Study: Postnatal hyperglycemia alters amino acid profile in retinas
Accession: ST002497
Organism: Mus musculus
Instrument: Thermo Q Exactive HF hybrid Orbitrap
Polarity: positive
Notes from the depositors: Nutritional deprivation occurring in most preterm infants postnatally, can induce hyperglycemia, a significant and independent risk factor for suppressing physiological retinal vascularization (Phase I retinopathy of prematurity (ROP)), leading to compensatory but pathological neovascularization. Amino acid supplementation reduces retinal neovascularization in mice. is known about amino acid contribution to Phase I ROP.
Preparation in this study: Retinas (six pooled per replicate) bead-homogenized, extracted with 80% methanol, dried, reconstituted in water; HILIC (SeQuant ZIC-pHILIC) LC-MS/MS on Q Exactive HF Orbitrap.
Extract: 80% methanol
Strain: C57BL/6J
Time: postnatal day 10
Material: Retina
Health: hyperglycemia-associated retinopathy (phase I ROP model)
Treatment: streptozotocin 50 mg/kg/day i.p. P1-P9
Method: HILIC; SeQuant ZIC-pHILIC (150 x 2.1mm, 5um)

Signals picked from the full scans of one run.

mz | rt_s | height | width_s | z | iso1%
313.0378 | 318 | 4.2e4 | 23 | - | -
102.0554 | 319 | 2.3e5 | 17 | - | -
308.0848 | 319 | 8.6e4 | 24 | 1 | 14
249.0900 | 319 | 5.0e4 | 31 | - | -
294.2536 | 319 | 4.1e4 | 43 | - | -
286.1029 | 321 | 1.8e5 | 24 | 1 | 12
124.0395 | 321 | 1.2e5 | 23 | - | -
113.0713 | 322 | 1.5e5 | 18 | - | -
168.0654 | 324 | 1.1e5 | 20 | - | -
204.0323 | 324 | 7.8e4 | 23 | - | -
212.0402 | 324 | 3.9e4 | 24 | - | -
440.0709 | 324 | 3.9e4 | 14 | - | -
183.1015 | 325 | 2.2e5 | 25 | 1 | 9
241.1043 | 325 | 1.4e5 | 23 | 1 | 10
160.1331 | 325 | 9.1e4 | 23 | - | -
206.0810 | 328 | 1.3e5 | 19 | 1 | 11
219.0796 | 329 | 1.7e5 | 25 | - | -
232.2163 | 329 | 7.5e4 | 6 | - | -
208.0637 | 329 | 3.9e4 | 24 | - | -
211.9963 | 331 | 2.7e5 | 18 | 1 | 4
283.1033 | 331 | 2.4e5 | 21 | 1 | 12
254.1019 | 331 | 1.5e5 | 21 | 1 | 13
312.1297 | 331 | 1.1e5 | 22 | 1 | 12
240.1015 | 331 | 1.0e5 | 22 | - | -
251.9884 | 331 | 8.5e4 | 19 | - | -
242.2223 | 331 | 7.9e4 | 65 | 1 | 15
75.0560 | 331 | 6.2e4 | 15 | - | -
222.0792 | 331 | 5.6e4 | 26 | - | -
241.0928 | 331 | 4.0e4 | 16 | - | -
401.0032 | 331 | 3.7e4 | 15 | - | -
151.0613 | 332 | 2.9e5 | 21 | - | -
225.9478 | 332 | 8.8e4 | 52 | - | -
261.1205 | 332 | 5.8e4 | 122 | - | -
209.1018 | 332 | 5.0e4 | 27 | - | -
305.0851 | 332 | 4.8e4 | 23 | - | -
232.2176 | 333 | 1.2e5 | 15 | 1 | 13
212.1506 | 333 | 4.2e4 | 22 | - | -
324.0232 | 335 | 3.9e4 | 14 | - | -
189.1232 | 336 | 9.9e4 | 32 | - | -
150.0774 | 336 | 8.4e4 | 19 | - | -
261.0576 | 336 | 5.5e4 | 45 | - | -
156.9984 | 337 | 2.2e5 | 13 | - | -
269.1603 | 337 | 9.5e4 | 29 | - | -
236.0725 | 337 | 8.2e4 | 36 | - | -
236.0913 | 337 | 8.0e4 | 25 | - | -
246.0790 | 337 | 6.3e4 | 25 | - | -
246.0732 | 337 | 4.8e4 | 22 | - | -
173.0807 | 337 | 4.7e4 | 26 | - | -
120.0657 | 337 | 4.0e4 | 32 | - | -
198.0248 | 337 | 3.7e4 | 15 | - | -
223.9494 | 339 | 2.5e5 | 97 | - | -
136.0757 | 339 | 1.0e5 | 22 | - | -
117.0661 | 339 | 8.6e4 | 17 | - | -
100.0398 | 339 | 7.7e4 | 18 | - | -
128.0707 | 339 | 7.5e4 | 59 | - | -
85.0290 | 339 | 5.5e4 | 32 | - | -
174.1124 | 339 | 5.4e4 | 32 | - | -
182.0810 | 340 | 6.3e4 | 23 | - | -
206.0843 | 340 | 4.9e4 | 26 | - | -
156.1018 | 340 | 4.8e4 | 26 | - | -
178.0861 | 340 | 3.9e4 | 23 | - | -
232.0889 | 341 | 9.7e4 | 15 | 1 | 13
170.0810 | 344 | 1.8e5 | 26 | - | -
225.9477 | 344 | 1.1e5 | 17 | - | -
237.0899 | 346 | 2.6e5 | 24 | 1 | 9
230.0843 | 347 | 2.6e5 | 21 | 1 | 9
182.0602 | 347 | 6.6e4 | 24 | - | -
160.0425 | 347 | 4.6e4 | 47 | - | -
219.1337 | 350 | 4.2e4 | 43 | - | -
133.9997 | 353 | 1.8e5 | 16 | - | -
88.0076 | 353 | 4.1e4 | 20 | - | -
177.9907 | 354 | 8.9e4 | 18 | - | -
88.0368 | 354 | 5.6e4 | 20 | - | -
213.0301 | 355 | 1.0e5 | 21 | - | -
235.0120 | 355 | 8.0e4 | 21 | - | -
206.0478 | 355 | 5.2e4 | 23 | - | -
176.0374 | 355 | 4.1e4 | 44 | - | -
209.0410 | 357 | 9.1e4 | 23 | - | -
179.0604 | 357 | 6.2e4 | 17 | - | -
185.1105 | 358 | 2.3e5 | 31 | 1 | 8
190.1071 | 358 | 1.6e5 | 169 | 1 | 12
135.0264 | 358 | 1.5e5 | 17 | - | -
100.0220 | 358 | 1.4e5 | 19 | - | -
257.1127 | 358 | 1.3e5 | 20 | 1 | 14
199.9725 | 358 | 9.1e4 | 22 | - | -
99.0558 | 358 | 8.0e4 | 35 | - | -
135.0241 | 358 | 6.0e4 | 19 | - | -
200.1390 | 358 | 5.1e4 | 28 | 2 | 43
180.1017 | 359 | 3.7e5 | 20 | - | -
220.1755 | 359 | 2.7e5 | 12 | - | -
137.0306 | 359 | 6.8e4 | 16 | - | -
260.1601 | 359 | 5.3e4 | 28 | - | -
279.1586 | 359 | 4.9e4 | 139 | - | -
255.1309 | 359 | 4.5e4 | 21 | - | -
134.0557 | 362 | 2.1e5 | 16 | - | -
194.0842 | 362 | 7.3e4 | 24 | 1 | 20
234.9820 | 362 | 6.7e4 | 25 | - | -
258.0734 | 363 | 1.9e5 | 22 | - | -
112.0509 | 363 | 1.7e5 | 27 | - | -
258.1080 | 363 | 1.6e5 | 21 | - | -
453.1874 | 363 | 1.1e5 | 24 | - | -
132.1020 | 363 | 1.0e5 | 40 | - | -
346.0732 | 363 | 6.4e4 | 21 | - | -
323.1807 | 363 | 5.9e4 | 20 | - | -
181.1050 | 363 | 4.2e4 | 18 | - | -
339.3446 | 363 | 4.0e4 | 90 | - | -
461.2101 | 365 | 3.3e5 | 16 | 1 | 16
136.0897 | 365 | 3.0e5 | 10 | - | -
264.0814 | 365 | 2.4e5 | 22 | - | -
238.1070 | 365 | 2.3e5 | 21 | 1 | 12
247.1106 | 365 | 8.4e4 | 22 | - | -
276.1073 | 365 | 7.2e4 | 69 | - | -
147.9836 | 365 | 3.8e4 | 129 | - | -
184.0966 | 366 | 2.5e5 | 21 | 1 | 11
314.0912 | 366 | 7.7e4 | 24 | - | -
124.0395 | 366 | 6.9e4 | 23 | - | -
136.0902 | 367 | 4.6e5 | 5 | - | -
324.0911 | 367 | 1.1e5 | 22 | - | -
138.0682 | 367 | 4.9e4 | 12 | - | -
223.1071 | 367 | 4.6e4 | 20 | - | -
172.1329 | 367 | 4.1e4 | 30 | - | -
136.0333 | 368 | 5.0e5 | 17 | 1 | 6
220.0597 | 368 | 2.7e5 | 13 | 1 | 11
246.1139 | 368 | 1.4e5 | 22 | - | -
139.0501 | 368 | 1.2e5 | 21 | - | -
311.1266 | 368 | 1.0e5 | 22 | - | -
177.0882 | 368 | 1.0e5 | 16 | - | -
242.1688 | 368 | 5.0e4 | 18 | - | -
286.0633 | 368 | 3.7e4 | 19 | - | -
220.1776 | 370 | 3.0e5 | 18 | 1 | 8
302.9168 | 370 | 7.1e4 | 70 | - | -
160.0616 | 370 | 4.7e4 | 16 | - | -
162.9842 | 370 | 3.8e4 | 49 | - | -
355.1719 | 371 | 4.4e5 | 14 | 1 | 15
220.1759 | 371 | 3.2e5 | 13 | 1 | 8
274.1643 | 371 | 1.5e5 | 25 | 1 | 16
98.0718 | 371 | 1.1e5 | 5 | - | -
293.0738 | 371 | 1.0e5 | 20 | - | -
222.1243 | 371 | 7.9e4 | 19 | - | -
101.0714 | 371 | 7.7e4 | 14 | - | -
84.0562 | 371 | 5.3e4 | 5 | - | -
242.1665 | 371 | 5.2e4 | 21 | - | -
140.0815 | 371 | 5.1e4 | 5 | - | -
333.1085 | 371 | 4.0e4 | 21 | - | -
316.1498 | 371 | 3.9e4 | 24 | - | -
304.0738 | 371 | 3.7e4 | 16 | - | -
160.0966 | 372 | 4.8e5 | 22 | 1 | 5
126.0663 | 372 | 3.9e5 | 18 | 1 | 6
215.1388 | 372 | 3.2e5 | 52 | - | -
276.1259 | 372 | 2.9e5 | 28 | 1 | 15
271.0919 | 372 | 2.9e5 | 20 | 1 | 10
242.1127 | 372 | 2.7e5 | 20 | 1 | 15
328.1385 | 372 | 1.6e5 | 29 | 1 | 18
139.0178 | 372 | 1.5e5 | 96 | - | -
119.0354 | 372 | 7.4e4 | 16 | - | -
176.0704 | 372 | 6.8e4 | 17 | - | -
347.1491 | 372 | 6.5e4 | 16 | - | -
146.1173 | 372 | 5.8e4 | 21 | - | -
182.0559 | 372 | 5.7e4 | 18 | - | -
303.9247 | 372 | 5.0e4 | 54 | - | -
233.1129 | 374 | 6.2e4 | 23 | - | -
136.0336 | 375 | 4.1e5 | 16 | - | -
136.1479 | 375 | 5.3e4 | 9 | - | -
114.0915 | 376 | 2.0e5 | 4 | - | -
74.0607 | 376 | 1.8e5 | 14 | - | -
221.0952 | 376 | 5.7e4 | 21 | - | -
158.1174 | 378 | 2.3e5 | 21 | - | -
114.0554 | 378 | 5.4e4 | 19 | - | -
333.1763 | 379 | 1.0e5 | 11 | - | -
188.0540 | 379 | 6.6e4 | 17 | - | -
139.0422 | 379 | 5.0e4 | 16 | - | -
251.9884 | 379 | 4.3e4 | 13 | - | -
249.1203 | 379 | 4.2e4 | 12 | - | -
211.9961 | 380 | 2.2e5 | 21 | - | -
275.0745 | 380 | 1.0e5 | 19 | - | -
196.0965 | 380 | 4.5e4 | 22 | - | -
253.0926 | 380 | 3.7e4 | 13 | - | -
114.0447 | 382 | 4.4e5 | 7 | - | -
166.0328 | 382 | 4.9e4 | 15 | - | -
168.0653 | 382 | 3.8e4 | 24 | - | -
111.0557 | 383 | 8.2e4 | 127 | - | -
114.1101 | 383 | 6.6e4 | 14 | - | -
227.0286 | 383 | 6.4e4 | 17 | - | -
187.1074 | 383 | 4.2e4 | 33 | - | -
114.0438 | 384 | 2.9e5 | 8 | - | -
279.1306 | 384 | 2.2e5 | 12 | 1 | 20
141.1133 | 384 | 1.6e5 | 17 | - | -
226.0682 | 384 | 9.6e4 | 18 | - | -
105.0744 | 384 | 4.7e4 | 142 | - | -
187.1438 | 384 | 4.7e4 | 18 | - | -
240.1418 | 384 | 4.0e4 | 125 | - | -
154.0475 | 384 | 3.9e4 | 29 | - | -
168.0323 | 386 | 2.6e5 | 18 | - | -
126.0220 | 386 | 2.2e5 | 17 | - | -
218.0813 | 386 | 1.2e5 | 12 | 1 | 12
200.0914 | 386 | 1.2e5 | 20 | - | -
138.0548 | 386 | 1.0e5 | 24 | - | -
176.0914 | 386 | 7.9e4 | 20 | - | -
167.0692 | 386 | 7.5e4 | 17 | - | -
401.0032 | 386 | 6.2e4 | 12 | - | -
423.0837 | 386 | 4.7e4 | 15 | - | -
250.1281 | 386 | 4.0e4 | 20 | - | -
220.1452 | 386 | 3.8e4 | 19 | - | -
171.0762 | 387 | 1.7e5 | 22 | - | -
218.1972 | 387 | 1.6e5 | 13 | 1 | 11
186.0758 | 387 | 1.3e5 | 18 | - | -
85.0290 | 387 | 9.1e4 | 17 | - | -
190.0142 | 389 | 1.4e5 | 18 | - | -
219.1357 | 389 | 4.8e4 | 16 | - | -
185.0588 | 389 | 4.1e4 | 16 | - | -
325.1535 | 390 | 1.1e5 | 16 | - | -
198.0427 | 390 | 8.3e4 | 16 | - | -
141.0362 | 390 | 7.4e4 | 4 | - | -
240.0837 | 390 | 6.9e4 | 19 | - | -
471.0983 | 390 | 6.0e4 | 13 | - | -
339.1406 | 390 | 5.3e4 | 12 | - | -
212.0403 | 390 | 5.3e4 | 11 | - | -
434.0838 | 390 | 5.0e4 | 12 | - | -
100.0398 | 390 | 4.0e4 | 20 | - | -
86.0606 | 391 | 5.0e5 | 21 | - | -
456.0655 | 391 | 4.0e5 | 12 | 1 | 15
226.0818 | 391 | 3.4e5 | 18 | - | -
289.0401 | 391 | 2.3e5 | 16 | 1 | 10
255.1446 | 391 | 8.7e4 | 30 | - | -
206.0479 | 391 | 8.5e4 | 19 | - | -
192.1048 | 391 | 7.7e4 | 10 | - | -
215.0481 | 391 | 7.2e4 | 19 | - | -
380.1172 | 391 | 6.7e4 | 12 | - | -
700.1354 | 391 | 4.0e4 | 12 | - | -
218.0793 | 393 | 1.3e5 | 16 | - | -
188.0373 | 393 | 9.5e4 | 19 | - | -
283.1395 | 393 | 6.5e4 | 22 | - | -
211.1049 | 393 | 5.5e4 | 19 | - | -
242.0063 | 393 | 4.8e4 | 20 | - | -
141.0350 | 395 | 1.4e5 | 18 | - | -
212.0383 | 395 | 9.8e4 | 24 | - | -
166.1236 | 396 | 4.0e5 | 7 | - | -
193.0944 | 396 | 2.1e5 | 23 | - | -
533.1099 | 396 | 2.0e5 | 15 | - | -
250.0505 | 396 | 1.4e5 | 141 | - | -
136.0869 | 396 | 1.3e5 | 19 | - | -
248.0636 | 396 | 1.3e5 | 15 | - | -
144.0653 | 396 | 1.3e5 | 55 | - | -
189.1231 | 396 | 1.2e5 | 19 | - | -
245.1491 | 396 | 9.0e4 | 34 | - | -
371.0319 | 396 | 8.9e4 | 21 | - | -
295.0354 | 396 | 8.5e4 | 18 | - | -
479.1496 | 396 | 6.1e4 | 21 | - | -
489.1463 | 396 | 6.0e4 | 14 | - | -
175.1075 | 396 | 5.2e4 | 12 | - | -
202.0139 | 396 | 5.0e4 | 16 | - | -
241.0863 | 396 | 5.0e4 | 17 | - | -
175.0784 | 396 | 4.6e4 | 12 | - | -
113.0131 | 396 | 3.9e4 | 14 | - | -
198.1234 | 396 | 3.8e4 | 80 | - | -
158.0810 | 398 | 2.2e5 | 22 | 1 | 14
486.0762 | 398 | 1.4e5 | 14 | - | -
256.0268 | 398 | 1.3e5 | 18 | - | -
194.0843 | 398 | 1.3e5 | 34 | - | -
413.1234 | 398 | 1.2e5 | 21 | - | -
273.0534 | 398 | 1.1e5 | 20 | - | -
468.0656 | 398 | 8.6e4 | 14 | - | -
72.0451 | 398 | 4.9e4 | 25 | - | -
156.0653 | 398 | 4.1e4 | 21 | - | -
170.0922 | 398 | 3.9e4 | 16 | - | -
181.0525 | 399 | 2.0e5 | 20 | - | -
326.1453 | 399 | 1.8e5 | 21 | 1 | 14
322.1019 | 399 | 1.4e5 | 15 | - | -
236.0724 | 399 | 1.2e5 | 22 | - | -
212.1510 | 399 | 9.9e4 | 15 | - | -
113.0565 | 399 | 3.9e4 | 11 | - | -
298.1141 | 400 | 4.9e5 | 18 | 1 | 15
478.1464 | 400 | 3.4e5 | 19 | - | -
300.1201 | 400 | 2.4e5 | 17 | - | -
511.1282 | 400 | 2.2e5 | 17 | 1 | 25
410.1553 | 400 | 2.0e5 | 10 | - | -
141.0956 | 400 | 1.3e5 | 21 | - | -
174.0758 | 400 | 1.0e5 | 27 | - | -
105.0427 | 400 | 1.0e5 | 136 | - | -
734.5695 | 400 | 1.0e5 | 24 | 1 | 50
250.1042 | 400 | 1.0e5 | 12 | - | -
214.0641 | 400 | 8.8e4 | 18 | - | -
449.0093 | 400 | 8.6e4 | 18 | - | -
320.0961 | 400 | 7.6e4 | 14 | - | -
142.0628 | 400 | 7.1e4 | 19 | - | -
120.0658 | 400 | 6.6e4 | 22 | - | -
258.1695 | 400 | 6.6e4 | 16 | - | -
302.1705 | 400 | 5.2e4 | 14 | - | -
96.0085 | 400 | 4.6e4 | 15 | - | -
346.1313 | 400 | 4.2e4 | 10 | - | -
377.1737 | 402 | 2.1e5 | 18 | - | -
152.0375 | 402 | 2.0e5 | 18 | - | -
519.1139 | 402 | 1.2e5 | 12 | - | -
244.0631 | 402 | 1.1e5 | 23 | - | -
318.1905 | 402 | 9.7e4 | 18 | - | -
154.0610 | 402 | 9.3e4 | 18 | - | -
165.4955 | 402 | 8.3e4 | 13 | - | -
277.1833 | 402 | 7.5e4 | 26 | - | -
222.7852 | 402 | 5.2e4 | 22 | - | -
329.0044 | 402 | 4.9e4 | 21 | - | -
84.0572 | 402 | 4.4e4 | 6 | - | -
345.1110 | 402 | 4.3e4 | 9 | - | -
216.1422 | 402 | 4.2e4 | 10 | - | -
150.0627 | 402 | 3.9e4 | 8 | - | -
120.1044 | 404 | 4.9e5 | 9 | - | -
454.1194 | 404 | 2.9e5 | 15 | - | -
330.0592 | 404 | 2.7e5 | 19 | - | -
166.2030 | 404 | 2.5e5 | 11 | - | -
210.0497 | 404 | 1.9e5 | 20 | - | -
205.0638 | 404 | 1.3e5 | 19 | - | -
251.1247 | 404 | 1.2e5 | 13 | - | -
119.0732 | 404 | 8.2e4 | 18 | - | -
133.0689 | 404 | 8.0e4 | 32 | - | -
182.0479 | 404 | 7.9e4 | 28 | - | -
102.0468 | 404 | 6.8e4 | 20 | - | -
192.0685 | 404 | 5.6e4 | 12 | - | -
100.5294 | 404 | 4.5e4 | 30 | - | -
158.1175 | 405 | 3.8e5 | 16 | - | -
176.0706 | 405 | 1.5e5 | 17 | - | -
188.0679 | 405 | 1.4e5 | 13 | - | -
294.1542 | 405 | 1.2e5 | 24 | - | -
120.1523 | 405 | 8.8e4 | 6 | - | -
317.1162 | 405 | 6.6e4 | 10 | - | -
341.1921 | 405 | 5.5e4 | 13 | - | -
213.0938 | 405 | 4.5e4 | 13 | - | -
331.1647 | 406 | 4.0e5 | 13 | 1 | 16
217.1397 | 406 | 1.2e5 | 16 | - | -
403.0968 | 406 | 1.0e5 | 10 | - | -
121.0650 | 406 | 9.9e4 | 13 | - | -
404.2174 | 406 | 8.9e4 | 16 | - | -
231.1700 | 406 | 8.7e4 | 23 | - | -
269.0738 | 406 | 7.2e4 | 12 | - | -
103.0356 | 406 | 5.9e4 | 15 | - | -
129.0781 | 406 | 5.1e4 | 16 | - | -
105.0662 | 406 | 4.5e4 | 7 | - | -
276.1801 | 408 | 4.3e5 | 21 | - | -
190.0859 | 408 | 4.3e5 | 18 | - | -
91.0548 | 408 | 3.3e5 | 15 | - | -
149.0230 | 408 | 2.1e5 | 22 | - | -
114.0729 | 408 | 5.5e4 | 11 | - | -
301.1388 | 408 | 5.3e4 | 18 | - | -
324.1059 | 408 | 4.8e4 | 10 | - | -
305.6595 | 408 | 4.5e4 | 29 | - | -
77.0389 | 408 | 4.3e4 | 16 | - | -
517.2027 | 408 | 3.7e4 | 18 | - | -
167.0835 | 409 | 5.1e5 | 19 | 1 | 10
160.0247 | 409 | 2.5e5 | 29 | - | -
302.2182 | 409 | 2.4e5 | 13 | 1 | 19
246.1332 | 409 | 2.4e5 | 21 | - | -
311.1481 | 409 | 2.0e5 | 16 | - | -
148.0754 | 409 | 1.6e5 | 16 | - | -
121.0781 | 409 | 1.5e5 | 15 | - | -
161.1072 | 409 | 9.3e4 | 10 | - | -
159.1126 | 409 | 8.6e4 | 18 | - | -
247.0919 | 409 | 8.4e4 | 9 | - | -
876.3189 | 409 | 8.1e4 | 21 | - | -
904.7730 | 409 | 7.9e4 | 25 | - | -
310.1755 | 409 | 7.3e4 | 57 | - | -
279.2504 | 409 | 7.2e4 | 28 | - | -
186.9361 | 409 | 6.9e4 | 22 | - | -
352.1232 | 409 | 5.7e4 | 23 | - | -
378.1768 | 409 | 4.5e4 | 19 | - | -
466.0980 | 409 | 4.4e4 | 13 | - | -
256.1651 | 409 | 3.9e4 | 145 | - | -
312.1911 | 409 | 3.7e4 | 18 | - | -
120.0577 | 411 | 5.1e5 | 10 | 1 | 12
331.1282 | 411 | 2.2e5 | 12 | - | -
111.0814 | 411 | 2.0e5 | 19 | - | -
227.1387 | 411 | 1.7e5 | 18 | - | -
105.0702 | 411 | 9.0e4 | 17 | - | -
140.0792 | 411 | 9.0e4 | 23 | - | -
760.5846 | 411 | 8.4e4 | 29 | - | -
353.4259 | 411 | 7.2e4 | 21 | - | -
461.6212 | 411 | 6.7e4 | 23 | - | -
628.3179 | 411 | 6.1e4 | 25 | - | -
213.0944 | 411 | 5.3e4 | 21 | - | -
303.1216 | 412 | 4.7e5 | 14 | 1 | 13
137.0185 | 412 | 4.1e5 | 15 | - | -
137.1325 | 412 | 3.9e5 | 6 | - | -
128.1014 | 412 | 2.0e5 | 19 | - | -
148.0392 | 412 | 8.0e4 | 20 | - | -
93.0704 | 412 | 7.8e4 | 21 | - | -
904.7861 | 412 | 7.3e4 | 16 | - | -
166.6797 | 412 | 6.6e4 | 18 | - | -
175.1159 | 412 | 5.5e4 | 16 | - | -
178.1173 | 412 | 5.2e4 | 13 | - | -
157.0783 | 412 | 5.2e4 | 23 | - | -
138.0293 | 412 | 5.2e4 | 21 | - | -
115.4034 | 412 | 4.8e4 | 27 | - | -
138.0130 | 412 | 4.6e4 | 11 | - | -
224.0379 | 412 | 4.2e4 | 13 | - | -
69.8120 | 412 | 4.0e4 | 15 | - | -
120.1042 | 414 | 4.4e5 | 7 | - | -
296.0630 | 414 | 4.3e5 | 21 | - | -
370.1151 | 414 | 1.9e5 | 19 | - | -
159.0635 | 414 | 1.9e5 | 22 | - | -
120.0658 | 414 | 1.4e5 | 18 | - | -
295.1568 | 414 | 1.1e5 | 18 | - | -
312.0428 | 414 | 7.4e4 | 7 | - | -
136.0377 | 414 | 5.8e4 | 9 | - | -
